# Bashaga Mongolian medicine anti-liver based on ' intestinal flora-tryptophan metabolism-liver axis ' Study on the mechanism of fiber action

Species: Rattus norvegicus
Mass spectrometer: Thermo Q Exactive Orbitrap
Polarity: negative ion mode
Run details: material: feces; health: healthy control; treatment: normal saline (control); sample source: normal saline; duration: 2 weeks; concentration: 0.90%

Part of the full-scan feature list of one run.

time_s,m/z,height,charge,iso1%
543,698.9096,3.9e4,-,-
543,399.2673,3.8e4,-,-
543,439.2855,3.7e4,-,-
543,115.9237,3.2e4,-,-
543,362.7837,2.7e4,-,-
543,477.2672,2.7e4,-,-
543,443.0835,2.7e4,-,-
543,206.8239,2.3e4,-,-
546,389.2700,3.2e5,1,18
546,538.3237,2.0e5,1,20
546,257.2121,1.6e5,-,-
546,511.3043,1.3e5,-,-
546,409.2961,1.1e5,-,-
546,475.3274,9.7e4,-,-
546,585.3521,8.9e4,-,-
546,413.2685,8.8e4,-,-
546,490.1521,6.1e4,-,-
546,541.3158,5.3e4,-,-
546,313.1114,5.2e4,-,-
546,636.3486,4.8e4,-,-
546,253.7938,4.8e4,-,-
546,575.2522,3.9e4,-,-
546,326.8300,2.8e4,-,-
546,435.3383,2.5e4,-,-
548,473.3275,3.7e5,-,-
548,235.8197,8.9e4,-,-
548,507.3690,8.0e4,-,-
548,640.2927,5.0e4,-,-
548,447.3484,4.8e4,-,-
548,252.9161,4.6e4,-,-
548,501.3199,4.4e4,-,-
548,342.1142,3.9e4,-,-
548,248.9217,3.8e4,-,-
548,509.3301,3.3e4,-,-
548,605.4785,3.1e4,-,-
548,420.8415,3.1e4,-,-
548,441.2311,2.5e4,-,-
550,719.5316,1.7e5,-,-
550,401.2700,1.6e5,-,-
550,457.3327,1.5e5,-,-
550,225.8969,7.2e4,-,-
550,612.3151,6.2e4,-,-
550,242.8873,6.0e4,-,-
550,384.3203,3.6e4,-,-
550,259.8776,3.6e4,-,-
550,215.9934,2.5e4,-,-
550,297.8272,2.5e4,-,-
550,244.8845,2.1e4,-,-
552,297.2434,4.5e5,-,-
552,375.2905,3.1e5,-,-
552,469.3324,2.7e5,-,-
552,443.1739,2.3e5,-,-
552,460.0823,2.2e5,-,-
552,416.1429,1.9e5,-,-
552,445.1740,1.6e5,-,-
552,482.1467,9.7e4,-,-
552,325.2748,8.2e4,-,-
552,441.2636,4.8e4,-,-
552,535.4003,4.6e4,-,-
552,471.3115,3.0e4,-,-
552,455.2811,2.1e4,-,-
552,321.8722,2.1e4,-,-
552,603.4257,2.0e4,-,-
552,349.2750,2.0e4,-,-
552,539.3055,1.6e4,-,-
552,506.3403,1.2e4,-,-
552,321.0436,1.0e4,-,-
554,295.2278,4.7e5,1,19
554,445.3324,4.1e5,1,29
554,426.1717,2.8e5,-,-
554,458.0854,2.2e5,-,-
554,473.3638,1.2e5,-,-
554,467.3152,9.2e4,-,-
554,481.2574,6.0e4,-,-
554,513.3200,4.8e4,-,-
554,511.2732,3.5e4,-,-
554,493.3537,3.0e4,-,-
554,559.3250,2.7e4,-,-
554,165.9283,2.3e4,-,-
557,118.9257,1.8e5,-,-
557,383.3169,1.6e5,-,-
557,573.4157,6.8e4,-,-
557,437.3273,6.4e4,-,-
557,539.1718,5.2e4,-,-
557,275.9061,4.7e4,-,-
557,469.3109,2.8e4,-,-
557,344.8648,1.2e4,-,-
557,171.0658,1.1e4,-,-
559,464.3146,3.4e5,1,27
559,618.2099,2.2e5,-,-
559,582.2332,2.1e5,-,-
559,584.2298,1.4e5,-,-
559,507.2340,9.4e4,1,20
559,321.2437,6.3e4,-,-
559,609.2524,5.6e4,-,-
559,605.4422,5.4e4,1,24
559,169.8331,4.5e4,-,-
559,524.2245,3.6e4,-,-
559,115.9236,3.5e4,-,-
559,408.7892,2.8e4,-,-
559,102.9323,2.5e4,-,-
559,519.3692,2.4e4,-,-
559,191.8580,1.2e4,-,-
561,589.3024,1.2e5,-,-
561,571.4003,7.5e4,-,-
561,466.3309,7.5e4,-,-
561,176.0345,4.1e4,-,-
561,527.3036,2.8e4,-,-
561,154.8678,2.3e4,-,-
561,391.2258,2.1e4,-,-
563,475.3429,4.5e5,1,32
563,538.3229,1.4e5,-,-
563,129.9352,1.2e5,-,-
563,511.3069,6.3e4,-,-
563,463.3431,5.8e4,-,-
563,495.3113,4.8e4,-,-
563,429.3011,4.7e4,-,-
563,461.3639,4.1e4,-,-
563,477.3588,4.0e4,-,-
565,595.3848,4.5e5,1,33
565,404.3167,2.3e5,-,-
565,459.3118,1.8e5,-,-
565,440.1190,1.8e5,-,-
565,564.3387,1.1e5,-,-
565,594.3773,1.1e5,-,-
565,621.4010,1.0e5,-,-
565,283.2279,8.4e4,-,-
565,145.0503,6.5e4,-,-
565,637.4678,6.4e4,1,39
565,537.3198,6.2e4,-,-
565,474.3677,4.6e4,-,-
565,239.9032,3.0e4,-,-
565,355.8494,2.6e4,-,-
565,523.3641,2.5e4,-,-
565,476.7765,2.2e4,-,-
565,406.8463,2.1e4,-,-
565,521.3850,1.1e4,-,-
567,427.2852,2.3e5,-,-
567,215.8680,1.2e5,-,-
567,127.8691,8.9e4,-,-
567,189.8503,4.7e4,-,-
567,163.8460,4.4e4,-,-
567,161.8489,4.0e4,-,-
567,343.8934,3.4e4,-,-
567,234.1578,3.2e4,-,-
567,159.8591,2.9e4,-,-
567,227.8941,2.6e4,-,-
567,174.9254,2.3e4,-,-
567,477.3231,1.6e4,-,-
570,413.3063,3.3e5,-,-
570,205.8390,1.6e5,-,-
570,207.8361,1.6e5,-,-
570,217.8652,8.0e4,-,-
570,481.3537,6.5e4,-,-
570,715.5011,5.9e4,-,-
570,290.8538,5.2e4,-,-
570,209.8333,4.7e4,-,-
570,165.8935,4.3e4,-,-
570,485.2888,3.8e4,-,-
570,500.3133,2.8e4,-,-
570,244.0044,2.7e4,-,-
570,229.8740,2.7e4,-,-
570,121.9034,2.5e4,-,-
570,424.7836,2.5e4,-,-
570,494.8164,1.2e4,-,-
572,173.9253,2.1e5,-,-
572,356.2807,1.7e5,-,-
572,119.9064,7.5e4,-,-
572,447.3483,6.1e4,-,-
572,435.3125,5.5e4,-,-
572,255.7910,3.0e4,-,-
572,426.8288,2.5e4,-,-
572,219.8717,2.2e4,-,-
572,569.1819,1.9e4,-,-
572,348.8124,1.0e4,-,-
574,469.3689,1.3e5,-,-
574,163.8964,1.3e5,-,-
574,537.2445,3.7e4,-,-
574,425.2832,3.1e4,-,-
574,230.9010,1.2e4,-,-
576,433.3324,2.7e5,1,32
576,471.3477,1.9e5,1,28
576,115.9151,5.4e4,-,-
578,397.1687,2.8e5,-,-
578,365.2307,2.1e5,-,-
578,427.2830,1.9e5,-,-
578,498.3448,1.5e5,1,39
578,523.3043,9.8e4,-,-
578,471.3255,6.4e4,-,-
578,409.3323,6.4e4,-,-
578,347.2594,5.1e4,-,-
578,356.0472,5.0e4,-,-
578,760.5181,4.6e4,-,-
578,698.9096,4.5e4,-,-
578,147.9620,3.1e4,-,-
578,491.3383,3.0e4,-,-
578,259.9504,1.2e4,-,-
578,205.9228,1.1e4,-,-
580,514.1113,4.0e5,1,25
580,471.3111,4.0e5,-,-
580,564.3391,2.4e5,1,29
580,488.1637,1.7e5,-,-
580,553.1203,1.6e5,-,-
580,436.1922,1.6e5,-,-
580,498.1924,1.4e5,-,-
580,192.9282,1.4e5,-,-
580,518.1047,1.3e5,-,-
580,452.2785,1.3e5,1,23
580,537.3202,1.1e5,-,-
580,612.3154,9.6e4,-,-
580,444.3121,9.2e4,-,-
580,148.9178,8.0e4,-,-
580,329.0282,7.2e4,-,-
580,301.0331,6.9e4,-,-
580,505.1537,6.2e4,-,-
580,482.1287,6.0e4,-,-
580,521.2943,5.4e4,1,29
580,239.1288,4.9e4,-,-
580,543.3358,4.8e4,-,-
580,321.0434,3.9e4,-,-
580,535.3488,3.8e4,-,-
580,177.0913,2.7e4,-,-
580,136.0253,1.6e4,-,-
580,185.9680,1.5e4,-,-
580,135.9011,1.4e4,-,-
580,428.8711,1.3e4,-,-
582,701.4316,1.4e5,-,-
582,194.9236,6.8e4,-,-
582,501.3436,6.6e4,-,-
582,163.9126,6.2e4,-,-
582,415.2856,6.2e4,-,-
582,115.9150,6.0e4,-,-
582,176.8584,1.3e4,-,-
582,232.9314,1.1e4,-,-
585,497.3276,1.5e5,-,-
585,457.3325,6.3e4,1,33
585,345.8940,3.7e4,-,-
585,493.3538,2.9e4,-,-
585,189.8611,1.2e4,-,-
587,396.1166,3.6e5,-,-
587,545.3926,3.4e5,-,-
587,528.4019,1.3e5,-,-
587,326.9034,7.8e4,-,-
589,339.2154,3.2e5,-,-
589,462.1205,2.2e5,-,-
589,356.2057,1.3e5,-,-
589,438.0593,1.0e5,-,-
589,461.3276,9.7e4,-,-
589,440.0559,9.4e4,-,-
589,371.1530,8.6e4,-,-
589,354.1506,6.6e4,-,-
589,407.2025,5.5e4,-,-
589,459.3486,4.9e4,-,-
589,174.8631,4.6e4,-,-
589,527.3041,2.8e4,-,-
589,386.8622,1.5e4,-,-
591,607.4582,1.4e5,1,51
591,507.2729,1.3e5,1,24
591,639.4843,1.3e5,1,47
591,469.3322,1.1e5,-,-
591,512.3053,8.4e4,-,-
591,737.4857,8.3e4,-,-
591,353.2311,7.4e4,-,-
591,340.2859,3.8e4,-,-
591,330.8993,3.2e4,-,-
591,587.4316,2.7e4,-,-
591,698.3876,2.6e4,-,-
593,516.1087,1.4e5,-,-
593,146.9226,1.3e5,-,-
593,609.4730,1.2e5,1,42
593,691.5395,8.5e4,1,67
593,338.2704,6.9e4,-,-
593,410.2736,6.7e4,-,-
593,115.9154,6.4e4,-,-
593,714.4705,5.8e4,-,-
593,377.2730,3.7e4,-,-
593,474.8342,3.1e4,-,-
593,705.5303,3.1e4,-,-
593,561.2812,2.7e4,-,-
593,161.0095,1.2e4,-,-
593,122.0236,1.0e4,-,-
595,473.3274,4.7e5,-,-
595,112.9844,4.4e5,-,-
595,118.9257,2.1e5,-,-
595,473.2913,8.1e4,-,-
595,260.9164,4.4e4,-,-
595,615.3150,3.9e4,-,-
595,459.3119,3.2e4,-,-
595,533.3845,3.1e4,-,-
595,565.4106,3.0e4,-,-
595,527.3411,3.0e4,-,-
595,164.8353,2.5e4,-,-
595,186.9109,1.1e4,-,-
597,356.1298,4.6e5,1,21
597,346.1009,2.4e5,-,-
597,348.0977,1.1e5,-,-
597,461.3640,6.0e4,-,-
597,464.2845,3.7e4,-,-
597,398.8868,3.1e4,-,-
597,380.9001,2.2e4,-,-
597,286.8410,2.2e4,-,-
597,481.8690,2.1e4,-,-
597,111.0188,1.2e4,-,-
600,509.2885,1.9e5,-,-
600,412.1047,1.4e5,-,-
600,473.3636,1.3e5,1,37
600,541.2262,1.1e5,-,-
600,327.2905,7.7e4,-,-
600,323.2593,6.1e4,-,-
600,365.2370,5.8e4,-,-
600,358.8415,3.8e4,-,-
600,415.3220,3.6e4,-,-
600,261.8510,2.6e4,-,-
600,359.1897,2.5e4,-,-
600,431.8973,1.5e4,-,-
600,661.5287,1.3e4,-,-
602,479.2840,1.2e5,-,-
602,565.3588,8.7e4,-,-
602,413.8814,6.0e4,-,-
602,427.1796,4.3e4,-,-
602,180.9182,2.9e4,-,-
602,157.9304,2.5e4,-,-
602,127.0138,2.4e4,-,-
602,428.8296,1.4e4,-,-
602,241.7933,1.4e4,-,-
604,394.8906,7.3e4,-,-
604,498.7845,1.3e4,-,-
604,347.2230,1.2e4,-,-
604,525.2891,1.2e4,-,-
606,434.2734,4.6e5,-,-
606,431.3167,8.1e4,-,-
606,475.3430,6.7e4,-,-
606,165.8936,4.3e4,-,-
606,367.9061,3.9e4,-,-
606,537.9006,3.7e4,-,-
606,354.8288,3.4e4,-,-
606,519.2784,3.3e4,-,-
606,464.8792,2.6e4,-,-
606,189.8610,1.5e4,-,-
606,489.3586,1.5e4,-,-
608,499.3101,2.3e5,1,29
608,150.8885,2.2e5,-,-
608,118.8985,1.9e5,-,-
608,705.5299,1.8e5,-,-
608,447.3481,1.4e5,-,-
608,152.8856,8.1e4,-,-
608,411.8811,7.5e4,-,-
608,426.8286,4.3e4,-,-
608,299.9190,3.8e4,-,-
608,386.8629,3.6e4,-,-
608,363.9101,3.6e4,-,-
608,268.7791,3.3e4,-,-
608,185.9254,3.2e4,-,-
608,343.9258,2.8e4,-,-
608,251.0924,2.5e4,-,-
608,341.8241,1.7e4,-,-
608,593.2189,1.4e4,-,-
610,481.2995,3.4e5,1,30
610,118.9257,3.2e5,-,-
610,571.2890,1.4e5,1,36
610,120.8955,9.2e4,-,-
610,235.8436,7.5e4,-,-
610,226.8300,7.5e4,-,-
610,134.8883,7.4e4,-,-
610,198.9335,5.7e4,-,-
610,215.0013,5.3e4,-,-
610,306.8233,5.2e4,-,-
610,274.8855,5.1e4,-,-
610,211.9140,4.2e4,-,-
610,480.2872,4.2e4,-,-
610,171.9461,4.1e4,-,-
610,116.8941,3.5e4,-,-
610,148.9380,3.4e4,-,-
610,294.8309,2.8e4,-,-
610,258.8448,1.9e4,-,-
610,100.9341,1.7e4,-,-
612,433.3324,3.7e5,-,-
612,256.8462,3.2e5,-,-
612,342.8728,8.3e4,-,-
612,316.7787,8.0e4,-,-
612,507.2727,6.5e4,-,-
612,218.8526,5.5e4,-,-
612,321.2199,3.6e4,-,-
612,764.9017,3.4e4,-,-
612,376.8531,3.3e4,-,-
612,352.9054,3.2e4,-,-
612,367.9181,3.0e4,-,-
612,410.8603,3.0e4,-,-
612,163.0028,2.9e4,-,-
612,388.2854,2.9e4,-,-
612,760.5564,2.9e4,-,-
612,165.9081,2.8e4,-,-
612,403.8522,2.7e4,-,-
612,157.0108,2.6e4,-,-
612,390.8705,1.7e4,-,-
612,291.8759,1.7e4,-,-
612,427.8503,1.6e4,-,-
612,140.9794,1.5e4,-,-
614,106.0398,3.1e5,-,-
614,491.2473,2.9e5,-,-
